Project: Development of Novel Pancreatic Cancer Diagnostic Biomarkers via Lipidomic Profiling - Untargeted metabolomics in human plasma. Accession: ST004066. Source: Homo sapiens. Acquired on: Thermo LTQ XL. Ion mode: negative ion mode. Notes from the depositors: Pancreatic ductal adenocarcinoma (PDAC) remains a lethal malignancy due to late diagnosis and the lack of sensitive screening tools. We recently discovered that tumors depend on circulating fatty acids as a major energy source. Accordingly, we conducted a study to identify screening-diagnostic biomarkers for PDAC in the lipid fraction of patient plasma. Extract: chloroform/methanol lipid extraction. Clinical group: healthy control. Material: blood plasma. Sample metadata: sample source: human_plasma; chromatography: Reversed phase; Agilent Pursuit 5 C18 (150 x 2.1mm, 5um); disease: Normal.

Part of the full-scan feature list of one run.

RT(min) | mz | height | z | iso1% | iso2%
5.73 | 187.133 | 6.0e4 | - | - | -
5.73 | 243.166 | 5.6e4 | - | - | -
5.80 | 187.097 | 7.4e4 | - | - | -
5.80 | 187.126 | 6.4e4 | - | - | -
5.80 | 243.196 | 6.0e4 | - | - | -
5.81 | 173.082 | 5.0e4 | - | - | -
5.81 | 229.144 | 4.5e4 | - | - | -
5.82 | 257.206 | 6.8e4 | - | - | -
5.82 | 215.164 | 5.5e4 | - | - | -
5.82 | 159.102 | 4.1e4 | - | - | -
5.83 | 173.118 | 1.1e5 | - | - | -
5.83 | 201.142 | 6.9e4 | - | - | -
5.83 | 250.144 | 5.2e4 | - | - | -
5.83 | 201.113 | 5.1e4 | - | - | -
5.83 | 117.019 | 4.1e4 | - | - | -
5.85 | 229.175 | 7.7e4 | - | - | -
5.85 | 271.227 | 6.1e4 | - | - | -
5.85 | 215.137 | 4.4e4 | - | - | -
5.85 | 293.174 | 3.7e4 | - | - | -
5.95 | 341.305 | 8.5e4 | - | - | -
5.96 | 283.263 | 4.0e5 | 1 | 18 | -
5.96 | 319.240 | 9.8e4 | - | - | -
5.96 | 329.269 | 8.9e4 | - | - | -
5.98 | 411.383 | 1.1e5 | - | - | -
5.98 | 370.277 | 6.8e4 | - | - | -
5.99 | 381.336 | 5.4e4 | - | - | -
5.99 | 395.351 | 4.8e4 | - | - | -
6.00 | 397.367 | 1.3e5 | - | - | -
6.00 | 372.303 | 1.2e5 | - | - | -
6.00 | 425.399 | 5.4e4 | - | - | -
6.01 | 353.305 | 1.4e5 | - | - | -
6.01 | 309.279 | 6.4e4 | - | - | -
6.03 | 285.242 | 7.6e4 | - | - | -
6.06 | 173.112 | 8.4e4 | - | - | -
6.06 | 187.133 | 6.9e4 | - | - | -
6.06 | 271.227 | 6.7e4 | - | - | -
6.06 | 173.082 | 5.1e4 | - | - | -
6.09 | 243.160 | 8.4e4 | - | - | -
6.09 | 257.199 | 8.2e4 | - | - | -
6.10 | 187.102 | 9.7e4 | - | - | -
6.10 | 215.136 | 5.6e4 | - | - | -
6.16 | 405.313 | 6.6e4 | - | - | -
6.16 | 139.007 | 5.7e4 | - | - | -
6.16 | 229.144 | 5.1e4 | - | - | -
6.16 | 447.359 | 4.6e4 | - | - | -
6.17 | 419.328 | 6.1e4 | - | - | -
6.17 | 433.344 | 5.8e4 | - | - | -
6.17 | 391.297 | 4.6e4 | - | - | -
6.17 | 165.019 | 4.3e4 | - | - | -
6.17 | 461.376 | 4.1e4 | - | - | -
6.23 | 885.546 | 5.8e4 | - | - | -
6.24 | 215.153 | 3.4e4 | - | - | -
6.26 | 215.128 | 3.7e4 | - | - | -
6.27 | 215.164 | 3.5e4 | - | - | -
6.30 | 201.141 | 4.9e4 | - | - | -
6.30 | 201.113 | 3.8e4 | - | - | -
6.31 | 159.102 | 2.9e4 | - | - | -
6.31 | 168.989 | 2.8e4 | - | - | -
6.32 | 173.114 | 6.5e4 | - | - | -
6.40 | 173.118 | 8.2e4 | - | - | -
6.41 | 180.973 | 2.9e4 | - | - | -
6.44 | 243.191 | 5.0e4 | - | - | -
6.44 | 201.112 | 4.5e4 | - | - | -
6.45 | 187.133 | 5.5e4 | - | - | -
6.45 | 425.398 | 3.5e4 | - | - | -
6.45 | 341.305 | 3.1e4 | - | - | -
6.46 | 243.160 | 6.1e4 | - | - | -
6.46 | 355.320 | 4.3e4 | - | - | -
6.46 | 117.019 | 3.1e4 | - | - | -
6.49 | 173.114 | 8.0e4 | - | - | -
6.49 | 271.227 | 4.3e4 | - | - | -
6.49 | 271.202 | 3.4e4 | - | - | -
6.51 | 215.136 | 4.9e4 | - | - | -
6.51 | 173.082 | 4.6e4 | - | - | -
6.51 | 285.243 | 4.3e4 | - | - | -
6.51 | 271.214 | 4.3e4 | - | - | -
6.53 | 168.989 | 2.5e4 | - | - | -
6.60 | 243.196 | 4.9e4 | - | - | -
6.63 | 719.585 | 3.9e4 | - | - | -
6.67 | 187.097 | 5.5e4 | - | - | -
6.67 | 187.127 | 5.1e4 | - | - | -
6.68 | 201.142 | 5.4e4 | - | - | -
6.68 | 285.242 | 4.5e4 | - | - | -
6.68 | 215.164 | 4.0e4 | - | - | -
6.68 | 180.973 | 4.0e4 | - | - | -
6.68 | 293.175 | 3.3e4 | - | - | -
6.68 | 102.957 | 3.2e4 | - | - | -
6.80 | 719.531 | 7.3e4 | 1 | 42 | -
6.80 | 229.175 | 6.4e4 | - | - | -
6.80 | 201.145 | 5.6e4 | - | - | -
6.80 | 643.552 | 5.0e4 | - | - | -
6.81 | 243.191 | 5.7e4 | - | - | -
6.81 | 243.159 | 3.7e4 | - | - | -
6.81 | 215.128 | 3.0e4 | - | - | -
6.85 | 187.130 | 7.1e4 | - | - | -
6.85 | 257.211 | 5.6e4 | - | - | -
6.85 | 425.398 | 2.6e4 | - | - | -
6.94 | 745.547 | 7.5e4 | 1 | 44 | -
6.95 | 173.118 | 1.1e5 | - | - | -
6.95 | 187.133 | 7.1e4 | - | - | -
